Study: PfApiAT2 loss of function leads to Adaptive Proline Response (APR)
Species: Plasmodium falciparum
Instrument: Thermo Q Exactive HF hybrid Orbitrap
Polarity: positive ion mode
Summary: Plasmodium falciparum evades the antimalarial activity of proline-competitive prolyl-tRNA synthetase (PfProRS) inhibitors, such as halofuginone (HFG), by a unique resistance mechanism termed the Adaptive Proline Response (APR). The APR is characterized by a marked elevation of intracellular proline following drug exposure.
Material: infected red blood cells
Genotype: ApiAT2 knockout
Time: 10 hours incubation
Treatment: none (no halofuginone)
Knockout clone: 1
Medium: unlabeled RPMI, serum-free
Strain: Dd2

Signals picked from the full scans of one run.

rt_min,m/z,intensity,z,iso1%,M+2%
14.93,125.986,1.1e6,-,-,-
14.93,102.128,7.5e5,-,-,-
14.93,72.081,6.5e5,1,7,-
14.93,83.060,2.9e5,-,-,-
14.94,797.211,3.9e5,-,-,-
14.95,118.086,8.7e5,-,-,-
14.95,186.213,4.0e5,-,-,-
14.96,104.107,3.8e5,-,-,-
14.97,797.052,3.4e5,-,-,-
14.99,102.128,7.0e5,-,-,-
14.99,118.086,9.1e5,-,-,-
14.99,118.065,6.8e5,-,-,-
14.99,186.213,4.8e5,-,-,-
15.00,214.079,4.2e5,-,-,-
15.04,118.086,8.7e5,-,-,-
15.08,186.214,4.2e5,-,-,-
15.08,757.350,2.7e5,-,-,-
15.09,147.168,1.2e6,-,-,-
15.10,118.086,8.9e5,-,-,-
15.11,125.986,8.9e5,-,-,-
15.11,112.112,3.9e5,-,-,-
15.13,102.128,7.2e5,-,-,-
15.16,112.112,4.3e5,-,-,-
15.16,797.160,2.6e5,-,-,-
15.17,757.200,3.3e5,-,-,-
15.20,141.958,1.3e6,-,-,-
15.20,129.139,2.0e6,-,-,-
15.20,125.986,8.9e5,-,-,-
15.20,186.228,5.2e5,-,-,-
15.20,124.087,3.1e5,-,-,-
15.20,187.218,2.6e5,-,-,-
15.21,186.213,4.6e5,-,-,-
15.21,102.128,7.7e5,-,-,-
15.22,118.065,6.9e5,-,-,-
15.23,118.086,9.5e5,-,-,-
15.24,186.213,4.7e5,-,-,-
15.26,104.107,2.4e6,-,-,-
15.26,118.065,6.1e5,-,-,-
15.26,216.096,2.6e5,-,-,-
15.26,72.081,6.0e5,-,-,-
15.28,102.128,7.5e5,-,-,-
15.28,124.087,2.7e5,-,-,-
15.29,141.958,1.3e6,-,-,-
15.29,118.086,9.8e5,-,-,-
15.30,125.986,8.4e5,-,-,-
15.32,187.218,2.7e5,-,-,-
15.37,186.213,4.9e5,-,-,-
15.37,84.960,4.2e5,-,-,-
15.40,147.168,1.5e6,-,-,-
15.40,118.086,9.4e5,-,-,-
15.40,72.081,6.1e5,-,-,-
15.43,72.081,5.6e5,-,-,-
15.43,125.986,8.3e5,-,-,-
15.44,186.214,4.2e5,-,-,-
15.44,124.087,3.0e5,-,-,-
15.47,118.086,1.0e6,-,-,-
15.47,125.986,9.0e5,-,-,-
15.47,72.081,5.7e5,-,-,-
15.48,75.100,4.7e5,-,-,-
15.48,74.098,2.7e5,-,-,-
15.51,129.139,1.9e6,-,-,-
15.52,118.086,1.0e6,-,-,-
15.53,125.986,8.1e5,-,-,-
15.53,72.081,6.2e5,-,-,-
15.53,186.213,4.9e5,-,-,-
15.57,118.086,9.4e5,-,-,-
15.57,124.087,2.6e5,-,-,-
15.58,141.958,1.4e6,-,-,-
15.60,125.986,9.2e5,-,-,-
15.61,186.213,5.1e5,-,-,-
15.63,118.086,1.0e6,-,-,-
15.64,124.087,2.8e5,-,-,-
15.65,75.100,4.3e5,-,-,-
15.65,118.086,1.0e6,-,-,-
15.71,102.128,7.5e5,-,-,-
15.71,72.081,5.7e5,1,8,-
15.71,75.100,4.6e5,-,-,-
15.75,124.087,3.1e5,-,-,-
15.75,118.086,1.1e6,-,-,-
15.75,186.213,5.2e5,-,-,-
15.76,187.218,2.9e5,-,-,-
15.77,89.060,2.6e5,-,-,-
15.83,118.086,1.0e6,-,-,-
15.86,163.133,2.3e6,-,-,-
15.86,182.985,1.3e6,-,-,-
15.89,141.958,1.6e6,-,-,-
15.89,239.105,3.7e5,-,-,-
15.90,102.128,8.8e5,-,-,-
15.90,124.087,3.0e5,-,-,-
15.91,187.218,3.2e5,-,-,-
15.92,118.086,1.1e6,-,-,-
